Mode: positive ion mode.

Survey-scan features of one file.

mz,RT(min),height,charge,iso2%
138.977,15.17,6.5e1,-,-
397.161,15.17,6.2e1,-,-
838.540,15.18,2.2e2,1,-
685.269,15.18,1.5e2,-,-
772.486,15.18,1.4e2,-,-
907.558,15.18,1.3e2,-,-
516.362,15.18,1.1e2,-,-
827.521,15.18,9.4e1,-,-
496.229,15.18,8.3e1,-,-
692.283,15.18,7.0e1,-,-
399.162,15.18,6.2e1,-,-
143.957,15.18,5.7e1,-,-
903.440,15.18,5.4e1,-,-
970.588,15.19,1.9e2,-,-
703.269,15.19,1.4e2,-,-
545.375,15.19,1.1e2,-,-
615.397,15.19,1.0e2,-,-
432.207,15.19,9.1e1,2,-
647.387,15.19,8.7e1,-,-
644.262,15.19,6.7e1,-,-
893.512,15.19,6.3e1,-,-
990.511,15.20,1.4e2,-,-
686.275,15.20,1.2e2,-,-
851.497,15.20,1.1e2,-,-
1209.495,15.20,1.0e2,-,-
505.227,15.20,8.9e1,2,-
504.730,15.20,8.4e1,1,-
947.477,15.20,8.1e1,-,-
901.437,15.20,6.9e1,-,-
899.455,15.20,8.2e1,-,-
880.521,15.20,6.9e1,1,-
497.307,15.20,6.8e1,-,-
674.273,15.20,6.5e1,-,-
707.279,15.20,6.1e1,-,-
265.105,15.20,6.1e1,-,-
295.114,15.20,5.6e1,-,-
703.283,15.21,1.4e2,-,-
605.229,15.21,1.3e2,1,-
335.247,15.21,1.1e2,-,-
272.111,15.21,7.3e1,-,-
182.958,15.21,6.3e1,-,-
140.986,15.21,5.9e1,-,-
735.262,15.21,5.4e1,-,-
637.245,15.22,1.6e2,-,-
643.259,15.22,1.5e2,-,-
812.501,15.22,1.4e2,-,-
675.280,15.22,1.1e2,-,-
951.557,15.22,1.0e2,1,-
844.478,15.22,8.7e1,-,-
839.540,15.22,7.1e1,-,-
700.423,15.22,6.5e1,-,-
760.455,15.22,6.4e1,-,-
547.378,15.22,5.6e1,-,-
823.506,15.23,1.2e2,-,-
537.404,15.23,9.6e1,-,-
704.271,15.23,6.5e1,-,-
573.371,15.23,6.4e1,-,-
349.123,15.23,5.3e1,-,-
719.415,15.24,1.2e2,-,-
691.266,15.24,1.1e2,1,-
307.221,15.24,1.1e2,-,-
711.332,15.24,1.0e2,-,-
857.409,15.24,7.0e1,-,-
884.962,15.24,6.3e1,-,-
765.448,15.24,6.0e1,-,-
626.427,15.24,5.4e1,-,-
820.468,15.25,1.6e2,-,-
677.360,15.25,1.4e2,-,-
335.251,15.25,1.4e2,-,-
867.381,15.25,1.3e2,1,82
602.422,15.25,9.9e1,-,-
1214.528,15.25,9.1e1,1,-
773.366,15.25,7.8e1,-,-
594.656,15.25,7.6e1,-,-
226.173,15.25,6.4e1,-,-
893.476,15.25,5.7e1,-,-
767.479,15.26,2.3e2,-,-
659.269,15.26,2.2e2,-,-
789.926,15.26,1.9e2,-,-
531.361,15.26,1.7e2,1,-
643.268,15.26,1.7e2,-,-
517.365,15.26,1.7e2,1,-
276.264,15.26,1.5e2,-,-
595.501,15.26,1.4e2,-,-
798.931,15.26,1.2e2,-,-
410.190,15.26,1.2e2,2,-
799.935,15.26,1.2e2,-,-
349.229,15.26,1.2e2,-,-
718.399,15.26,1.2e2,-,-
649.394,15.26,9.8e1,-,-
628.275,15.26,9.6e1,-,-
660.404,15.26,8.6e1,-,-
810.381,15.26,8.3e1,-,-
710.429,15.26,6.0e1,-,-
661.276,15.26,5.4e1,-,-
667.273,15.26,5.4e1,-,-
555.359,15.27,2.0e2,-,-
607.262,15.27,1.9e2,-,-
608.257,15.27,1.5e2,-,-
475.297,15.27,1.3e2,1,-
595.818,15.27,1.1e2,-,-
115.962,15.27,1.1e2,-,-
880.549,15.27,1.0e2,-,-
1213.523,15.27,1.0e2,-,-
858.522,15.27,8.5e1,-,-
177.052,15.27,7.2e1,-,-
865.412,15.27,7.1e1,-,-
1179.165,15.27,6.6e1,2,-
542.384,15.27,6.0e1,-,-
1579.949,15.27,5.9e1,1,-
418.195,15.27,5.6e1,-,-
609.267,15.28,2.3e2,-,-
515.336,15.28,2.2e2,-,-
627.272,15.28,2.1e2,-,-
517.372,15.28,2.0e2,-,-
596.008,15.28,1.5e2,-,-
764.449,15.28,1.4e2,-,-
673.263,15.28,1.2e2,-,-
640.266,15.28,1.2e2,-,-
790.926,15.28,1.2e2,-,-
571.447,15.28,8.9e1,-,-
660.263,15.28,8.3e1,-,-
888.391,15.28,7.6e1,-,-
535.391,15.28,6.8e1,-,-
676.260,15.28,5.5e1,-,-
409.191,15.29,2.1e2,2,-
726.445,15.29,1.4e2,-,-
729.377,15.29,1.2e2,-,-
596.500,15.29,1.1e2,2,-
751.374,15.29,1.0e2,-,-
717.392,15.30,2.2e2,-,-
729.358,15.30,1.1e2,-,-
711.343,15.30,9.6e1,-,-
699.400,15.30,9.5e1,-,-
690.396,15.30,8.0e1,-,-
772.474,15.30,7.3e1,-,-
556.366,15.30,7.0e1,-,-
1185.534,15.30,6.3e1,-,-
752.449,15.31,1.9e2,-,-
725.447,15.31,1.8e2,-,-
715.401,15.31,1.8e2,1,-
887.384,15.31,1.5e2,-,-
675.262,15.31,1.2e2,-,-
724.402,15.31,1.2e2,-,-
654.259,15.31,1.2e2,-,-
644.275,15.31,7.3e1,-,-
823.523,15.31,1.5e2,-,-
735.394,15.31,1.5e2,-,-
731.387,15.31,1.2e2,-,-
821.483,15.31,1.0e2,-,-
809.417,15.31,1.0e2,-,-
750.404,15.31,7.9e1,-,-
665.400,15.31,7.2e1,-,-
758.561,15.31,5.4e1,-,-
878.540,15.32,7.7e1,-,-
857.432,15.32,6.2e1,-,-
461.320,15.32,6.1e1,-,-
766.488,15.32,5.6e1,-,-
610.269,15.33,1.2e2,-,-
282.272,15.33,5.7e1,-,-
719.417,15.34,1.9e2,1,-
611.277,15.34,1.8e2,1,-
728.470,15.34,1.5e2,1,-
846.473,15.34,7.1e1,-,-
477.309,15.34,5.6e1,-,-
991.552,15.34,5.4e1,-,-
727.467,15.35,1.8e2,-,-
1000.606,15.35,1.6e2,-,-
597.407,15.35,1.3e2,1,-
586.432,15.35,7.1e1,-,-
1021.533,15.35,6.1e1,1,-
337.268,15.35,5.7e1,-,-
610.277,15.36,1.0e2,-,-
760.434,15.36,8.9e1,-,-
871.393,15.36,7.3e1,-,-
701.428,15.36,7.1e1,-,-
806.484,15.37,2.2e2,-,-
795.506,15.37,1.6e2,-,-
854.551,15.37,1.5e2,1,-
863.532,15.37,1.1e2,-,-
401.193,15.37,9.4e1,2,-
557.377,15.37,7.5e1,-,-
900.424,15.37,6.8e1,-,-
806.949,15.37,6.6e1,1,-
425.705,15.37,5.4e1,-,-
469.270,15.37,1.8e2,1,19
709.375,15.37,1.7e2,-,-
381.255,15.37,1.2e2,-,-
381.152,15.37,1.1e2,-,-
1001.600,15.37,1.1e2,-,-
809.547,15.37,1.0e2,-,-
837.514,15.37,9.6e1,-,-
901.420,15.37,8.8e1,-,-
806.939,15.37,8.4e1,1,-
565.419,15.37,6.5e1,1,-
759.417,15.38,1.9e2,1,-
813.516,15.38,1.8e2,-,-
807.458,15.38,1.7e2,-,-
738.422,15.38,1.3e2,-,-
704.413,15.38,1.1e2,-,-
